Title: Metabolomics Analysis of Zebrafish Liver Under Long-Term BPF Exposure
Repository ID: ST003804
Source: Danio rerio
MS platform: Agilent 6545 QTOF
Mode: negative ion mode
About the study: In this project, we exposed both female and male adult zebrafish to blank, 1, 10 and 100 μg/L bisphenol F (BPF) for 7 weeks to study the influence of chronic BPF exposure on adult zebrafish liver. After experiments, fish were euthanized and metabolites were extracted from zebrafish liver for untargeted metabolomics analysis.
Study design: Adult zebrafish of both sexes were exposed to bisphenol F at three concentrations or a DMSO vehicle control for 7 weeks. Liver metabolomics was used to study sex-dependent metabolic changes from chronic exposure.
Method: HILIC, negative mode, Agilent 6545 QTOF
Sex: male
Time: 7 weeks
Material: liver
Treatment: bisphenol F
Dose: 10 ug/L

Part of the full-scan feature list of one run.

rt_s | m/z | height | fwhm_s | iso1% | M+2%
147 | 258.0 | 1.3e3 | 13 | - | -
147 | 272.9 | 4.6e2 | 124 | - | -
149 | 220.1 | 3.9e2 | 22 | - | -
152 | 147.0 | 8.4e2 | 8 | - | -
152 | 115.1 | 7.7e2 | 26 | - | -
152 | 273.1 | 5.6e2 | 11 | - | -
153 | 236.0 | 1.4e3 | 15 | - | -
153 | 143.1 | 4.7e2 | 5 | - | -
153 | 339.9 | 3.7e2 | 6 | - | -
154 | 157.1 | 5.7e2 | 16 | - | -
156 | 143.1 | 4.9e2 | 6 | - | -
163 | 395.0 | 5.3e2 | 18 | - | -
163 | 129.0 | 4.0e2 | 11 | - | -
164 | 221.0 | 3.2e3 | 16 | - | -
164 | 149.0 | 5.7e2 | 17 | - | -
165 | 117.0 | 2.3e3 | 17 | - | -
165 | 89.0 | 1.6e3 | 18 | - | -
166 | 157.1 | 6.4e2 | 39 | - | -
168 | 263.0 | 1.2e3 | 13 | - | -
169 | 166.0 | 1.0e4 | 14 | 5 | 5
170 | 134.0 | 5.1e3 | 13 | 6 | -
170 | 266.1 | 7.1e2 | 14 | - | -
171 | 115.1 | 7.2e2 | 80 | - | -
171 | 312.1 | 4.3e2 | 12 | - | -
173 | 340.0 | 5.4e2 | 16 | - | -
173 | 195.9 | 4.9e2 | 20 | - | -
177 | 91.0 | 1.0e3 | 10 | - | -
177 | 92.0 | 7.2e2 | 115 | - | -
177 | 143.1 | 6.0e2 | 11 | - | -
180 | 89.0 | 2.1e3 | 7 | - | -
180 | 77.0 | 8.7e2 | 133 | - | -
181 | 210.0 | 2.2e3 | 17 | - | -
181 | 196.0 | 1.5e3 | 17 | - | -
181 | 87.0 | 5.2e2 | 27 | - | -
181 | 150.0 | 3.7e2 | 32 | - | -
184 | 297.2 | 4.2e2 | 54 | - | -
186 | 143.1 | 5.9e2 | 7 | - | -
187 | 392.1 | 7.1e2 | 24 | - | -
187 | 208.9 | 4.4e2 | 61 | - | -
188 | 89.0 | 4.1e3 | 11 | - | -
188 | 166.1 | 3.0e3 | 175 | - | -
190 | 143.1 | 5.6e2 | 7 | - | -
190 | 93.0 | 4.3e2 | 100 | - | -
191 | 111.0 | 1.7e3 | 11 | - | -
192 | 218.1 | 5.2e3 | 22 | 12 | -
192 | 75.0 | 6.7e2 | 120 | - | -
192 | 101.1 | 4.9e2 | 90 | - | -
193 | 375.1 | 6.4e2 | 17 | - | -
193 | 87.0 | 5.4e2 | 35 | - | -
196 | 143.1 | 5.0e2 | 12 | - | -
196 | 351.0 | 4.0e2 | 18 | - | -
197 | 145.0 | 1.2e3 | 24 | - | -
197 | 127.0 | 5.0e2 | 21 | - | -
199 | 177.0 | 1.4e3 | 22 | - | -
199 | 160.1 | 6.8e2 | 25 | - | -
200 | 73.0 | 6.5e2 | 20 | - | -
202 | 135.0 | 5.3e2 | 11 | - | -
214 | 157.1 | 5.5e2 | 18 | - | -
214 | 97.0 | 4.8e2 | 52 | - | -
214 | 81.0 | 3.7e2 | 7 | - | -
216 | 152.0 | 2.9e4 | 29 | 4 | 4
216 | 89.0 | 6.1e2 | 15 | - | -
217 | 326.0 | 1.2e3 | 28 | - | -
218 | 80.0 | 4.1e2 | 18 | - | -
224 | 143.1 | 4.9e2 | 8 | - | -
227 | 149.0 | 3.6e2 | 21 | - | -
229 | 227.0 | 1.1e3 | 16 | - | -
229 | 143.1 | 4.3e2 | 30 | - | -
230 | 344.0 | 6.9e2 | 22 | - | -
230 | 85.0 | 3.6e2 | 8 | - | -
232 | 164.1 | 7.2e2 | 17 | - | -
233 | 111.0 | 4.7e2 | 14 | - | -
233 | 229.0 | 4.6e2 | 15 | - | -
234 | 129.0 | 1.1e3 | 24 | - | -
234 | 173.0 | 6.5e2 | 18 | - | -
234 | 154.9 | 4.4e2 | 69 | - | -
236 | 99.0 | 7.4e2 | 18 | - | -
240 | 293.2 | 5.2e2 | 114 | - | -
242 | 116.1 | 1.7e3 | 9 | - | -
243 | 178.1 | 4.4e3 | 9 | 7 | -
243 | 169.1 | 1.5e3 | 19 | - | -
243 | 707.3 | 4.4e2 | 6 | - | -
243 | 353.2 | 3.6e2 | 6 | - | -
244 | 162.1 | 7.9e2 | 9 | - | -
245 | 384.2 | 5.1e2 | 6 | - | -
247 | 135.0 | 2.4e3 | 10 | - | -
247 | 157.1 | 4.2e2 | 28 | - | -
248 | 267.1 | 3.5e3 | 10 | 11 | -
249 | 130.1 | 2.3e3 | 11 | - | -
249 | 160.1 | 8.8e2 | 10 | - | -
249 | 202.1 | 5.4e2 | 10 | - | -
250 | 264.1 | 4.6e2 | 7 | - | -
251 | 158.1 | 7.3e2 | 11 | - | -
251 | 144.1 | 5.3e2 | 8 | - | -
252 | 560.9 | 3.8e2 | 177 | - | -
257 | 126.0 | 4.9e2 | 14 | - | -
258 | 320.1 | 1.9e3 | 15 | 19 | -
259 | 141.0 | 3.7e2 | 30 | - | -
262 | 317.0 | 4.1e2 | 19 | - | -
263 | 80.0 | 6.8e2 | 26 | - | -
